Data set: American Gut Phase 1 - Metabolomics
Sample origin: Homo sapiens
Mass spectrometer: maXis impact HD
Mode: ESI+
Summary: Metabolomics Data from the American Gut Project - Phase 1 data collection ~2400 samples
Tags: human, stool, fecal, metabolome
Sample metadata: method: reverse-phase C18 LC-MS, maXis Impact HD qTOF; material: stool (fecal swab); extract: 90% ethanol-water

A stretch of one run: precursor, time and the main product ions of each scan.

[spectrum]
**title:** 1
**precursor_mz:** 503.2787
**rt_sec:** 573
             peak_mz    RelativeIntensity
=========================================
            121.8517                   74
            191.1807                   71
            194.1003                   51
            221.1366                   44
            227.0851                   48
            251.2701                   48
            267.2047                   55
            305.3032                   83
            324.3168                   53
            354.2384                  101
            359.1920                   53
            399.2504                   48
            457.2297                   58
            457.2704                  177
            480.9651                   60
            500.3015                   46
            500.4338                   62
            500.4784                   48
            501.3418                  150
            501.4810                   60
            501.5167                   58
            503.2828                  999

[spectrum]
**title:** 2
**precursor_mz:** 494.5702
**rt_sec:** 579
             peak_mz    RelativeIntensity
=========================================
             98.9840                  341
            116.9912                   24
            119.0916                   35
            135.0010                   23
            149.1321                   27
            171.1393                   15
            172.1477                   18
            187.0407                   19
            235.7945                   21
            248.9941                   21
            265.7977                   23
            267.1637                   27
            435.3516                   92
            437.2412                   20
            439.3194                   25
            439.8757                   25
            473.4128                   18
            492.5260                   35
            492.8954                   19
            494.5667                  999

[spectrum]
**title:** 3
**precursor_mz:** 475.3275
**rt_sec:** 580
             peak_mz    RelativeIntensity
=========================================
             85.0283                   60
             98.9833                  999
            100.9856                   40
            109.0985                   49
            115.0844                   42
            116.9933                   65
            239.2432                  170
            256.2631                   56
            267.1667                  205
            277.9905                   54
            311.1394                   78
            317.1313                   49
            341.2710                   58
            357.2303                   65
            373.3019                   49
            411.1354                   54
            435.3653                   96
            436.3586                   42
            472.8505                   60
            473.2803                  174
            473.3306                  194
            473.4735                   47
            473.8145                   42
            475.3244                   71

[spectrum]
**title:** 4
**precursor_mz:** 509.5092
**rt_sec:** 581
             peak_mz    RelativeIntensity
=========================================
             89.0502                   85
            117.0889                   82
            157.1221                  111
            177.1084                   82
            226.2168                  164
            227.2194                   55
            253.2536                   91
            254.2446                  479
            255.2799                   76
            264.2676                   64
            271.2472                   96
            271.2770                  257
            272.2781                   64
            281.3033                  172
            282.2784                  999
            283.1639                  102
            283.2813                   99
            299.3101                  190
            310.3173                  111
            311.1678                  117
            312.3137                   61
            327.3368                   91
            339.2760                  102
            374.3120                   64
            377.1732                   70
            453.4265                   61
            463.3853                   53
            465.3830                  181
            470.7885                   88
            491.4914                  114
            494.2205                   70
            505.2241                   70
            506.5353                   58
            507.2316                   55
            507.3341                  166
            507.4396                   88

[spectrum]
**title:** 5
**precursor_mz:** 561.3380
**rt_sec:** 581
             peak_mz    RelativeIntensity
=========================================
            116.9913                   80
            117.0887                  100
            124.0829                  228
            159.1176                   77
            195.1595                   46
            234.1889                   65
            235.1551                   63
            262.2507                  122
            263.2588                   48
            282.2528                  102
            282.2764                  125
            284.2981                  100
            310.3023                  191
            327.3373                  137
            391.1281                   60
            393.2078                   63
            445.2763                   51
            457.7643                   97
            473.2827                   51
            515.3069                  165
            541.3781                   60
            544.4911                   57
            545.5323                   57
            547.3353                   74
            557.5482                   94
            557.6316                   88
            558.5177                   65
            559.1994                   54
            559.3794                  999
            559.5203                  396
            559.5764                   46

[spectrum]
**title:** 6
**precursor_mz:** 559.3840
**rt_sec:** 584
             peak_mz    RelativeIntensity
=========================================
             87.0493                  115
            109.1010                   89
            117.0920                  119
            124.0858                  511
            195.1352                   76
            203.1191                   89
            203.1495                   79
            228.2010                   66
            253.8257                  115
            261.1096                   92
            261.1671                   56
            267.1829                  115
            279.1321                   99
            281.2940                   76
            302.0618                   76
            310.3443                   86
            311.2028                   63
            333.3041                   66
            336.3435                  135
            365.3633                  109
            369.0502                   99
            372.2267                   53
            395.3912                   79
            479.3145                   86
            483.2840                   69
            515.3151                  105
            544.5649                   92
            556.3757                   99
            557.3867                  139
            557.4484                   79
            559.3847                  999

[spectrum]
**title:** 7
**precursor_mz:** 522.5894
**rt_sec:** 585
             peak_mz    RelativeIntensity
=========================================
            116.9936                  659
            117.0941                  636
            147.1208                  477
            155.0291                  409
            183.1362                  454
            205.0949                  613
            214.2131                  704
            241.2737                  591
            271.3253                  522
            299.0729                  886
            299.1682                  522
            311.2952                  727
            316.6931                  931
            401.9837                  749
            403.2752                  477
            455.3592                  545
            480.3089                  500
            496.4598                  431
            501.5118                  454
            503.3047                  795
            507.4367                  954
            508.5144                  431
            514.9863                  454
            519.3336                  500
            519.5176                  772
            520.3895                  999
            520.5125                  477
            520.5427                  749

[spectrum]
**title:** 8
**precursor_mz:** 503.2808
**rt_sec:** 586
             peak_mz    RelativeIntensity
=========================================
            171.0118                  298
            193.1904                  230
            203.1809                  221
            205.1268                  192
            256.2731                  250
            309.2853                  183
            327.1283                  163
            411.2776                  240
            420.6833                  173
            456.3457                  173
            457.2769                  999
            459.2597                  298
            500.4413                  230
            500.4904                  519
            501.3318                  365
            501.4662                  384

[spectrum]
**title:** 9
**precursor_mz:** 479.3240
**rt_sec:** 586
             peak_mz    RelativeIntensity
=========================================
             85.0994                   59
             98.9842                  999
            116.9922                   99
            139.1425                   77
            171.1159                  111
            201.1172                   96
            228.2011                   90
            243.2393                   71
            256.2648                  167
            267.1606                  148
            268.3030                   74
            269.1972                   80
            283.2639                   99
            285.9547                   68
            311.1291                   53
            365.3202                   65
            424.4629                   49
            428.3600                   49
            435.3077                   68
            435.3692                  250
            437.3499                   59
            476.4101                   74
            476.4821                   77
            477.4910                  139
            479.3197                  968

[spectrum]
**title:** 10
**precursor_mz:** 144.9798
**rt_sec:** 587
             peak_mz    RelativeIntensity
=========================================
            121.9655                  999
            123.9691                   50
            131.9631                  333
            144.9821                  316

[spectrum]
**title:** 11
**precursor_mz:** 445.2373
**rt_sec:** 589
             peak_mz    RelativeIntensity
=========================================
            160.1132                   72
            175.1422                   72
            177.1099                   75
            188.0365                   91
            284.1488                   48
            312.1529                   51
            325.0625                   94
            341.0020                   59
            357.1834                   59
            370.1357                  102
            370.2173                   64
            371.2350                   62
            399.2337                  247
            403.1859                   75
            425.3044                   72
            426.1803                   59
            442.3439                  102
            443.2966                  303
            445.2427                  999

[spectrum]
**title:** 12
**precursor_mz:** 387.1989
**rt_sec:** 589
             peak_mz    RelativeIntensity
=========================================
            197.0577                   64
            204.2403                   48
            239.1212                   54
            283.1630                   52
            316.9550                   62
            341.1965                   42
            383.2286                   36
            385.1585                   40
            385.2184                   82
            385.2580                  238
            387.1981                  999

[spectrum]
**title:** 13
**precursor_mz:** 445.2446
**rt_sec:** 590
             peak_mz    RelativeIntensity
=========================================
             80.9481                  111
            107.9664                   86
            177.1050                   86
            181.0866                   70
            203.1770                   83
            254.0703                   86
            276.2431                   45
            295.1962                   72
            312.2848                   92
            353.2481                   81
            383.2213                   86
            399.2207                  120
            399.2627                   47
            400.2394                   86
            431.0780                   67
            443.2966                  156
            443.3335                  420
            445.2431                  999

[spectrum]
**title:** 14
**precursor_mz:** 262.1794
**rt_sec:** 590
             peak_mz    RelativeIntensity
=========================================
            147.0818                  185
            162.1026                  116
            168.9590                  157
            210.8819                  191
            262.1795                  999

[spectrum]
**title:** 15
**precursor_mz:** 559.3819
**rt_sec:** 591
             peak_mz    RelativeIntensity
=========================================
             81.0324                   92
             87.0435                  163
            105.0661                   65
            124.0876                   71
            199.1678                   80
            203.1309                   86
            220.9559                   59
            233.1669                  127
            263.2393                   56
            279.2350                   59
            300.1560                   50
            311.2927                   77
            319.2067                   47
            328.3289                   50
            340.2713                   80
            389.9940                   80
            397.2933                   89
            414.3634                   68
            435.3596                  130
            469.2905                  101
            474.8490                   89
            513.3361                   47
            515.3114                  181
            520.5118                   50
            531.4075                   65
            546.5179                   62
            556.3651                  125
            556.4125                  175
            557.2651                   47
            557.3589                   86
            557.4109                   53
            557.4735                   56
            559.3803                  999

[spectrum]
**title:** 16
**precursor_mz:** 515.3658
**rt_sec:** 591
             peak_mz    RelativeIntensity
=========================================
            171.1360                   93
            190.8941                   72
            359.1680                   72
            398.2643                   49
            407.4160                   54
            411.2773                   49
            427.2560                   65
            441.4073                   47
            455.3670                   57
            458.4127                   54
            474.9318                   60
            481.2584                   41
            495.3931                   67
            512.3834                   67
            513.3609                   44
            515.3588                  999

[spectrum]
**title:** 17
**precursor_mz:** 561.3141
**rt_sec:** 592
             peak_mz    RelativeIntensity
=========================================
             90.9744                   54
            124.0847                   64
            165.0891                   51
            183.0623                   67
            189.0877                   56
            226.1136                   48
            235.1477                   62
            262.1918                   59
            264.2686                   56
            265.2703                   48
            301.2269                  116
            303.2360                   73
            380.3678                  102
            399.2336                  102
            443.2283                   64
            459.2619                   56
            469.3583                   81
            488.4226                   54
            514.4996                   59
            515.3230                   73
            516.3229                   97
            519.2656                   67
            528.5010                   81
            543.5566                   97
            544.5115                   70
            546.4827                   81
            555.6513                   62
            558.5229                  129
            558.5634                   81
            559.3802                  999
            559.5153                  191
            559.6320                   48

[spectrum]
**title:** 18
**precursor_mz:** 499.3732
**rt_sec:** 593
             peak_mz    RelativeIntensity
=========================================
             79.0919                   40
             87.0397                   52
             89.0619                   77
             93.0703                   74
            103.0268                   84
            109.1048                   94
            132.9063                   40
            133.0233                  448
            133.1127                   49
            198.0941                   87
            203.1324                  237
            205.1066                   52
            274.2718                   62
            317.1609                   49
            342.0118                   57
            411.3209                   89
            454.3380                   40
            456.1007                   49
            457.2893                  106
            457.3371                   82
            461.0154                   77
            481.3365                   59
            490.7479                   52
            496.1806                   42
            496.5698                  297
            497.2261                   49
            497.5759                   84
            499.3729                  999

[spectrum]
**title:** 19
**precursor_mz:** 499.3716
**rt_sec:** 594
             peak_mz    RelativeIntensity
=========================================
             87.0492                  117
            112.0901                   49
            122.0283                   57
            133.0233                  332
            190.0888                   47
            194.0414                   54
            227.0655                   52
            232.1395                   84
            233.1410                   41
            261.1582                   50
            264.2670                   45
            290.9804                   72
            329.1386                   32
            337.7897                   40
            365.7418                   34
            399.2317                   43
            411.2696                   34
            411.3157                   99
            432.3623                   43
            437.2014                   31
            439.2314                   34
            446.9210                   45
            453.3065                   56
            456.3086                   36
            457.2770                   93
            457.3392                  117
            458.3319                   29
            475.4029                   43
            493.7735                   32
            496.2218                   45
            496.3855                   38
            496.5744                  244
            497.1404                   34
            497.2380                   81
            499.3733                  999

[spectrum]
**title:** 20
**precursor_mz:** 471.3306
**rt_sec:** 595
             peak_mz    RelativeIntensity
=========================================
            136.1172                  107
            203.1127                   91
            235.1236                   91
            273.2424                   65
            316.7997                   91
            430.4081                   75
            454.4122                   71
            468.3330                   58
            468.3638                   65
            468.5206                  169
            469.1934                   52
            471.3337                  999

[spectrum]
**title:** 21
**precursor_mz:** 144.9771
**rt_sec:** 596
             peak_mz    RelativeIntensity
=========================================
            118.1282                   43
            121.9441                   27
            121.9659                  999
            122.9664                   37
            131.9641                  185

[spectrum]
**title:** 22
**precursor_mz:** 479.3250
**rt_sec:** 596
             peak_mz    RelativeIntensity
=========================================
             98.9831                  596
            127.1484                   81
            257.2667                   68
            267.1788                   57
            269.1733                   65
            290.1539                   68
            311.1294                   54
            316.2772                   81
            337.2747                   89
            419.9423                   60
            433.4092                   46
            450.3257                   57
            460.2862                   92
            460.9515                   84
            473.9555                   89
            476.2977                   89
            476.3998                   92
            477.4146                   65
            479.3192                  999

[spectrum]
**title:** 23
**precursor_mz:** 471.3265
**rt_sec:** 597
             peak_mz    RelativeIntensity
=========================================
            205.0807                   48
            315.1670                   86
            338.9846                   46
            353.1549                   71
            401.3121                   43
            409.1371                   71
            439.3814                   89
            449.7592                   74
            468.3557                   56
            468.4149                  119
            468.5401                   53
            469.1863                   68
            469.2356                   66
            469.3435                   63
            469.3780                   63
            471.3274                  999

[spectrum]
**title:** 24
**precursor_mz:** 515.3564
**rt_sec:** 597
             peak_mz    RelativeIntensity
=========================================
            134.0877                   77
            171.1362                   62
            178.1272                   53
            231.0929                   37
            256.2615                   51
            283.2855                   66
            345.3177                   49
            359.2225                   64
            381.7994                   57
            469.3105                  126
            474.2332                   42
            512.3390                   35
            512.5111                   35
            513.3851                  117
            513.5132                   68
            515.3535                  999

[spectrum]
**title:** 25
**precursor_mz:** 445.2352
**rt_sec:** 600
             peak_mz    RelativeIntensity
=========================================
            187.0342                   39
            299.2342                   44
            326.9364                   39
            343.1875                   70
            399.2416                   99
            400.2376                   44
            421.4688                   79
            442.4412                   35
            443.2951                  245
            443.3212                  239
            443.4553                   72
            445.2412                  999

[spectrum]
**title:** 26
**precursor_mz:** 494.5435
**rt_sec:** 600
             peak_mz    RelativeIntensity
=========================================
             98.9835                  999
            119.0872                  175
            175.1086                  133
            190.0865                  159
            232.0855                  154
            242.2793                  457
            264.8189                  165
            268.2605                  154
            269.2952                  149
            290.7976                   85
            308.9466                   90
            312.3269                  101
            334.8077                  112
            375.2492                  149
            375.7943                  122
            426.7865                  154
            436.3578                  122
            438.8325                  133
            451.1668                  106
            454.3475                  128
            471.7982                  133
            488.8214                  106
            489.8268                  133
            491.2233                   85
            492.3243                  154
            492.5155                  457
            492.8696                   85

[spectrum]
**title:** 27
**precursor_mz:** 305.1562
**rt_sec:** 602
             peak_mz    RelativeIntensity
=========================================
            248.0219                   54
            262.1997                  109
            305.1555                  999

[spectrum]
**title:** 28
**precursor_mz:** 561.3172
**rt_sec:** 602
             peak_mz    RelativeIntensity
=========================================
            125.0893                   50
            141.0490                   69
            158.9651                   69
            197.0771                   76
            233.1709                   52
            264.2724                  349
            281.1968                   45
            282.2812                  166
            291.2175                   43
            310.3193                  102
            322.2798                   59
            352.3497                   62
            396.9787                   38
            427.2530                   47
            457.2763                   57
            459.2432                   62
            470.3120                   47
            515.3215                  297
            544.5397                   47
            546.5205                  204
            558.3632                   45
            559.3316                  104
            559.3798                  743
            559.5227                  251
            561.3232                  999

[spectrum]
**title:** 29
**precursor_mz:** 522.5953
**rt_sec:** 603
             peak_mz    RelativeIntensity
=========================================
            131.0855                   16
            188.9045                   17
            223.0713                   25
            270.3159                   44
            275.2560                   24
            282.2808                   24
            289.1390                   17
            308.8396                   20
            330.8404                   23
            355.3288                   18
            439.1640                   21
            464.1148                   36
            477.8864                   17
            479.3203                   84
            479.5083                   25
            480.3217                   80
            489.3452                   22
            498.3313                   22
            502.5189                   18
            506.5223                   25
            519.2084                   15
            519.3292                   20
            519.4758                   19
            520.4669                   22
            520.5287                   17
            521.0106                   31
            522.5974                  999

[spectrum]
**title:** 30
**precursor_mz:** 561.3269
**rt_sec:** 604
             peak_mz    RelativeIntensity
=========================================
             87.0439                   43
            145.1062                   50
            168.0702                   31
            171.1351                   57
            209.1165                   50
            264.2681                  145
            265.2807                   63
            310.3114                   54
            366.2348                   56
            471.2282                   33
            474.2526                   35
            476.2865                   56
            515.3276                  100
            519.0741                   33
            521.7863                   30
            539.7776                   39
            542.5463                   54
            546.5306                   83
            558.7272                   39
            559.3795                  999
            559.5083                  139
            561.3243                  699

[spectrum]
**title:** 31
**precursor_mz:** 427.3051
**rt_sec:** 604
             peak_mz    RelativeIntensity
=========================================
             90.9781                  140
             95.0166                  100
            191.1830                   60
            259.1308                   97
            271.0971                   60
            376.1462                   60
            405.9526                   60
            424.3728                  131
            425.2222                   57
            427.3026                  999

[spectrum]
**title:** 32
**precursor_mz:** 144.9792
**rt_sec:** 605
             peak_mz    RelativeIntensity
=========================================
            121.9657                  999
            131.9619                  123

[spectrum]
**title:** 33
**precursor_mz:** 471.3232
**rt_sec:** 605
             peak_mz    RelativeIntensity
=========================================
             87.0398                   48
            202.2165                   41
            262.8681                   43
            326.3487                   77
            351.1726                   59
            446.9106                   95
            456.4049                   45
            465.2168                   36
            468.3470                   43
            468.3873                   57
            468.4973                   50
            469.0435                   36
            469.3149                   45
            471.3292                  999

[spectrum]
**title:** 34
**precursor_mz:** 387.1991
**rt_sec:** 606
             peak_mz    RelativeIntensity
=========================================
            109.0995                   70
            220.0704                   57
            233.0691                   50
            341.1953                  135
            371.2326                   75
            385.2632                  159
            385.3875                   85
            387.1978                  999

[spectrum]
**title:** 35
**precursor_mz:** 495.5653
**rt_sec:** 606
             peak_mz    RelativeIntensity
=========================================
             98.9867                  180
            160.0723                   42
            186.1157                   68
            198.1772                   63
            232.1660                   79
            233.2086                   51
            256.2718                   49
            270.2816                   49
            280.8417                   72
            296.2943                   49
            318.7954                   37
            336.8005                   54
            383.1971                   44
            451.5308                   70
            453.2644                   54
            457.3174                   49
            480.4138                   40
            489.7854                   47
            489.8115                   72
            492.3530                   70
            492.4658                   47
            492.7900                   47
            493.2189                   98
            493.8898                   56
            494.0273                   47
            495.5644                  999

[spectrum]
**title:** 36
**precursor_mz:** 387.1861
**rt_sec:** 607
             peak_mz    RelativeIntensity
=========================================
            341.1617                  293
            341.1958                  898
            385.2621                  999

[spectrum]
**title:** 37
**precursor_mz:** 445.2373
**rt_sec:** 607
             peak_mz    RelativeIntensity
=========================================
             80.9484                   40
            268.2064                   66
            341.1771                   56
            341.1987                   50
            372.2313                   54
            399.2357                  156
            400.2378                   38
            434.3710                   78
            443.2315                   42
            443.2760                   92
            443.3320                  198
            445.2388                  999

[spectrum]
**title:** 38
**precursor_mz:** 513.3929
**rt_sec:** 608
             peak_mz    RelativeIntensity
=========================================
             76.0756                  576
            127.1451                  615
            147.0435                  327
            209.0160                  423
            257.2592                  749
            283.1738                  999
            311.1617                  538
            324.0605                  307
            392.2274                  673
            411.2672                  365
            464.5286                  327
            467.3827                  307
            489.8286                  653
            490.8108                  365
            497.5322                  557
            510.3481                  500
            510.4325                  557
            510.4803                  365
            511.4134                  730

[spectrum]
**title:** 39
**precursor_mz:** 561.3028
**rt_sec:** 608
             peak_mz    RelativeIntensity
=========================================
            165.0737                   68
            181.1210                   58
            190.9712                   58
            224.0342                   39
            233.1811                   46
            246.2185                   66
            299.3045                   58
            302.2845                   58
            303.2732                   41
            310.3067                   88
            311.2966                   71
            341.1935                   54
            362.3646                   58
            395.2005                   39
            426.3139                   58
            458.2800                   51
            513.3477                   61
            515.3112                   61
            516.3188                   63
            536.3457                   68
            543.3949                   54
            547.3260                   46
            553.8075                   46
            558.3444                   58
            558.5472                   68
            559.3024                   58
            559.3785                  999
            559.5181                  244
            559.5820                   46

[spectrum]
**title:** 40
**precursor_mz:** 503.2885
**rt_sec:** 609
             peak_mz    RelativeIntensity
=========================================
            164.0692                   51
            313.1922                   46
            342.1924                   53
            411.1457                   99
            415.3315                   57
            436.2785                   46
            457.2886                   53
            458.2811                   40
            461.0252                   46
            465.9145                   44
            485.3253                   42
            487.4756                   42
            500.4727                  129
            501.2053                   36
            501.3622                   95
            501.4764                   63
            503.2827                  999
